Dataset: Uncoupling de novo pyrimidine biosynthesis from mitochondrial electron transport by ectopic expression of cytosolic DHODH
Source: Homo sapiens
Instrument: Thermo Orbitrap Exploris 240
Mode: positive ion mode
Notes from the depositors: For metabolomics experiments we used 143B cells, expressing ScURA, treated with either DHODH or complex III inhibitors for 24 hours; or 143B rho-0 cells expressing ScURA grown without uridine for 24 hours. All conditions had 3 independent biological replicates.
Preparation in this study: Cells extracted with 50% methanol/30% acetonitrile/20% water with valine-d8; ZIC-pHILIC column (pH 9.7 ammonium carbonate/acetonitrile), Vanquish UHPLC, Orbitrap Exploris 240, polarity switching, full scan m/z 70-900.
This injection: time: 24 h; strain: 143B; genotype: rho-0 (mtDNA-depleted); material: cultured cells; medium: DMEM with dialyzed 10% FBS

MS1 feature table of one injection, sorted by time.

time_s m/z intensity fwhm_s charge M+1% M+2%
637 598.069 4.4e5 9 1 17 5
637 603.024 2.5e5 9 1 18 -
637 405.010 2.4e5 10 1 9 -
637 422.036 7.0e4 9 - - -
637 581.042 6.8e4 9 - - -
637 596.945 6.1e4 11 - - -
638 194.085 8.4e5 20 - - -
638 133.097 4.8e5 13 - - -
638 116.071 2.3e5 15 - - -
638 625.006 1.1e5 9 - - -
638 545.968 9.8e4 11 - - -
638 585.960 5.1e4 10 - - -
638 583.926 4.9e4 13 - - -
639 545.980 3.6e5 11 1 13 -
639 567.962 1.4e5 11 - - -
639 139.018 1.3e5 296 - - -
639 115.087 8.9e4 14 - - -
639 562.994 5.4e4 12 - - -
640 561.945 7.6e4 11 - - -
640 699.962 6.2e4 10 - - -
641 563.978 1.3e5 11 1 28 -
643 240.144 1.1e5 21 - - -
643 144.102 8.0e4 13 - - -
643 161.129 6.6e5 12 1 8 -
643 162.929 5.1e4 56 - - -
645 196.118 4.5e5 22 - - -
650 128.954 1.5e5 70 - - -
650 62.982 5.6e4 57 - - -
652 97.991 1.9e5 309 - - -
652 202.922 4.9e4 54 - - -
653 96.957 6.2e4 78 - - -
654 156.077 5.3e5 13 - - -
657 340.894 1.2e5 55 - - -
657 362.876 5.2e4 42 - - -
659 194.085 7.3e5 9 - - -
662 157.988 1.0e5 294 - - -
663 220.935 7.1e5 24 - - -
663 359.926 5.1e4 40 - - -
664 198.953 9.2e5 18 - - -
665 487.214 1.1e5 13 - - -
666 276.931 7.1e4 119 - - -
667 240.144 9.8e4 15 - - -
669 198.953 1.1e6 5 - - -
669 137.076 1.1e5 6 - - -
670 318.912 6.8e4 42 - - -
670 325.161 5.9e4 11 - - -
671 264.899 6.9e4 34 - - -
671 139.075 5.4e4 17 - - -
671 353.922 5.1e4 39 - - -
672 255.098 3.0e5 18 1 17 -
672 138.068 1.7e5 11 - - -
672 337.944 5.3e4 36 - - -
673 220.935 7.6e5 161 - - -
673 344.059 9.0e4 8 - - -
674 322.077 1.9e5 9 - - -
675 618.074 4.9e4 7 - - -
676 194.085 8.2e5 17 - - -
676 156.981 7.5e4 133 - - -
676 779.337 5.1e4 5 - - -
677 137.073 3.9e5 6 1 10 -
677 137.075 1.5e5 5 - - -
681 240.143 9.9e4 17 - - -
681 212.088 5.0e4 30 - - -
684 169.095 6.4e4 12 - - -
685 499.041 3.1e5 14 1 10 -
686 345.059 4.4e5 13 1 8 -
686 130.086 4.0e5 12 1 7 -
686 521.023 2.6e5 14 1 10 -
686 84.081 2.1e5 17 - - -
686 367.041 1.7e5 14 - - -
686 358.201 1.2e5 8 - - -
686 191.077 9.6e4 13 - - -
686 675.005 7.2e4 14 - - -
686 213.095 6.5e4 18 - - -
686 389.023 6.1e4 13 - - -
686 226.086 5.6e4 13 - - -
687 110.071 2.0e5 51 - - -
687 323.077 1.4e5 11 - - -
687 361.024 6.1e4 12 - - -
687 521.010 5.2e4 12 - - -
687 367.029 4.9e4 13 - - -
688 543.005 1.3e5 15 - - -
688 696.988 9.7e4 15 - - -
688 212.089 7.1e4 14 - - -
688 378.997 6.3e4 10 - - -
688 718.971 5.6e4 14 - - -
689 128.071 6.2e4 73 - - -
695 779.519 5.8e4 10 - - -
698 175.119 1.1e6 4 - - -
698 240.143 1.0e5 22 - - -
699 212.089 6.9e4 29 - - -
700 387.961 7.1e4 60 - - -
700 209.033 5.3e4 64 - - -
701 253.023 1.1e5 65 - - -
705 252.163 3.3e5 13 2 23 -
705 213.095 5.8e4 29 - - -
707 779.519 5.2e4 16 - - -
708 158.092 6.2e4 14 - - -
708 176.116 1.6e5 15 - - -
708 456.832 5.1e4 71 - - -
